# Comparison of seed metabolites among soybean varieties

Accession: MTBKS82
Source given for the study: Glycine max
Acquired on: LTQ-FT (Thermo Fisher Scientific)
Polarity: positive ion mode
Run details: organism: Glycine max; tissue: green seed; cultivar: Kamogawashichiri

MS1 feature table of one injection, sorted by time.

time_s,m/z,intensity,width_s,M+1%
2901,810.459,1.1e3,112,-
2901,1135.751,1.1e3,42,-
2901,1143.655,1.1e3,19,-
2901,780.553,1.0e3,21,-
2901,1132.571,9.0e2,32,-
2901,741.453,8.3e2,73,-
2901,1119.605,7.9e2,54,-
2904,541.281,1.6e3,83,-
2904,1120.755,1.4e3,49,-
2904,810.371,1.3e3,79,-
2904,727.510,1.1e3,48,-
2904,569.805,9.8e2,44,-
2906,1133.793,1.2e3,77,-
2906,609.230,1.1e3,40,-
2906,1104.711,1.1e3,71,-
2909,378.039,2.7e3,11,-
2909,626.279,1.0e3,30,-
2909,1118.600,8.5e2,99,-
2912,810.440,1.2e3,358,-
2915,740.486,2.1e3,132,-
2915,1123.590,1.9e3,41,-
2915,117.589,9.8e2,30,-
2917,1102.753,1.8e3,62,-
2917,1494.515,1.3e3,55,-
2917,1102.537,9.5e2,102,-
2920,614.484,9.7e2,30,-
2920,1139.780,8.2e2,76,-
2920,561.794,7.8e2,24,-
2925,871.553,1.9e3,138,-
2925,551.854,1.2e3,61,-
2928,1133.660,9.5e2,22,-
2928,188.017,8.5e2,52,-
2931,236.185,2.2e3,19,-
2931,382.029,1.4e3,22,-
2934,559.343,8.6e2,69,-
2936,702.213,1.9e3,30,-
2936,607.292,1.2e3,33,-
2936,1119.632,9.7e2,33,-
2939,608.295,1.0e3,30,-
2939,304.639,9.8e2,72,-
2939,810.350,7.6e2,41,-
2942,1119.695,3.1e3,38,-
2942,1132.709,2.3e3,66,-
2942,378.016,2.1e3,33,-
2942,1133.834,1.2e3,69,-
2942,1118.551,9.8e2,140,-
2942,1119.654,7.8e2,30,-
2945,1124.765,1.5e3,148,-
2945,376.052,8.4e2,55,-
2947,741.490,1.1e3,132,-
2950,871.600,2.2e3,90,-
2950,376.019,1.8e3,30,-
2950,741.549,1.5e3,79,-
2950,707.477,1.3e3,22,-
2950,872.554,1.3e3,118,-
2950,1132.614,9.6e2,28,-
2950,1141.620,9.6e2,25,66
2953,1123.593,1.7e3,64,-
2953,380.021,1.2e3,19,-
2953,810.943,1.0e3,64,-
2956,762.529,1.2e3,39,-
2956,1139.476,1.0e3,55,-
2956,1123.468,7.9e2,55,-
2958,709.471,1.7e3,50,-
2958,1118.630,1.4e3,61,-
2958,308.001,1.2e3,91,-
2958,609.267,1.2e3,72,-
2958,569.823,8.1e2,36,-
2961,377.041,1.9e3,108,-
2961,726.498,1.6e3,66,-
2961,968.595,1.3e3,22,-
2961,382.029,8.8e2,17,-
2961,707.488,8.6e2,172,-
2961,724.441,7.7e2,30,-
2964,280.264,4.4e3,17,-
2964,378.016,2.1e3,33,-
2964,1147.762,1.4e3,17,-
2964,1081.613,1.1e3,19,-
2964,1103.673,9.8e2,17,-
2964,280.267,8.2e2,17,-
2967,551.352,1.5e3,39,-
2967,1101.606,1.3e3,75,-
2967,189.015,8.2e2,30,-
2967,810.894,8.0e2,25,-
2967,391.291,7.9e2,11,-
2967,380.027,7.7e2,77,-
2970,377.045,1.0e3,58,-
2970,1139.526,7.9e2,39,-
2972,732.563,1.3e3,30,-
2972,1102.581,9.4e2,44,-
2972,188.017,9.1e2,108,-
2972,1118.854,8.1e2,25,-
2975,540.612,2.7e3,30,-
2975,1119.652,9.1e2,16,-
2978,1140.570,1.4e3,229,57
2978,609.268,1.3e3,75,-
2983,376.019,1.8e3,50,-
2983,1120.695,8.1e2,11,-
2986,1119.631,8.5e2,30,-
2989,1101.640,1.4e3,64,-
2989,810.394,7.9e2,25,-
2994,1146.756,1.3e3,183,-
2994,1133.683,9.2e2,22,-
2997,378.015,1.8e3,14,-
2997,1123.781,1.5e3,44,70
2997,569.828,1.2e3,237,-
2997,559.353,9.7e2,28,-
3000,235.177,2.4e3,102,-
3000,1139.523,9.3e2,28,-
3000,117.589,8.3e2,61,-
3003,1104.718,1.1e3,25,-
3003,1118.857,1.1e3,30,-
3003,724.441,9.0e2,36,-
3003,1141.580,8.0e2,22,-
3005,710.484,1.5e3,112,-
3005,1494.523,1.3e3,36,-
3005,1315.740,1.3e3,42,-
3005,1081.613,9.7e2,22,-
3005,1119.601,9.0e2,39,-
3008,381.036,1.9e3,44,-
3008,707.415,1.1e3,56,-
3011,541.281,1.4e3,36,-
3011,687.496,1.3e3,25,-
3011,745.421,9.5e2,44,-
3014,551.854,1.5e3,56,-
3014,1316.747,1.1e3,22,-
3014,1109.661,9.3e2,28,-
3017,1119.696,2.4e3,14,-
3019,1103.721,1.5e3,20,-
3022,380.038,1.5e3,130,-
3022,626.279,9.0e2,39,-
3022,1141.747,8.3e2,114,-
3022,1119.555,7.6e2,14,-
3025,746.507,1.5e3,19,-
3025,1135.750,1.1e3,109,-
3025,762.529,1.1e3,17,-
3025,235.187,8.7e2,14,-
3025,1132.614,8.2e2,109,-
3028,1118.646,1.2e3,31,-
3031,540.613,1.9e3,25,-
3031,1139.525,9.6e2,22,-
3031,739.510,9.4e2,45,-
3031,617.515,8.6e2,33,-
3033,1132.654,1.2e3,86,-
3033,1119.635,7.9e2,33,-
3036,378.045,1.3e3,22,-
3036,1124.786,1.2e3,39,-
3039,796.594,1.5e3,70,-
3042,376.019,1.7e3,31,-
3047,469.354,2.1e3,78,-
3047,382.029,1.3e3,70,-
3047,510.356,1.2e3,36,-
3047,562.321,8.2e2,93,-
3047,810.328,8.1e2,17,-
3050,1132.790,2.0e3,226,53
3050,726.497,1.2e3,36,-
3050,570.307,7.7e2,47,-
3053,1101.616,1.3e3,28,-
3053,1125.745,1.2e3,95,-
3053,401.284,1.1e3,20,-
3053,1315.737,8.8e2,20,-
3053,559.343,8.4e2,70,-
3056,724.421,8.5e2,90,-
3058,1123.435,9.0e2,20,-
3061,1123.591,1.7e3,78,65
3061,700.536,1.1e3,22,-
3061,873.608,8.6e2,25,-
3061,609.243,8.4e2,167,-
3061,871.649,7.7e2,39,-
3064,707.476,1.6e3,14,-
3064,1121.733,9.7e2,37,-
3067,1101.579,1.3e3,215,-
3067,1139.782,9.1e2,87,97
3067,1139.523,8.0e2,11,-
3070,728.523,1.2e3,98,-
3070,570.827,1.1e3,17,-
3070,236.181,8.0e2,17,-
3072,1118.691,4.7e3,330,-
3072,378.016,2.5e3,84,-
3072,381.036,2.3e3,48,-
3072,822.537,1.8e3,28,-
3072,304.641,1.2e3,51,-
3072,1118.643,9.8e2,28,-
3072,1125.594,8.9e2,17,-
3075,1124.709,4.7e3,112,-
3075,1101.750,2.9e3,191,-
3075,377.041,2.3e3,31,-
3075,872.526,1.8e3,56,-
3075,1132.706,1.8e3,31,-
3075,1102.790,1.7e3,62,-
3075,727.510,1.5e3,84,-
3075,377.031,9.3e2,42,-
3075,188.017,9.1e2,78,-
3075,1120.783,8.8e2,31,-
3078,1142.658,2.7e3,28,-
3078,609.294,2.2e3,184,-
3078,380.022,1.4e3,233,-
3078,304.634,9.6e2,115,-
3081,1139.697,3.0e3,129,-
3081,1123.593,2.2e3,28,-
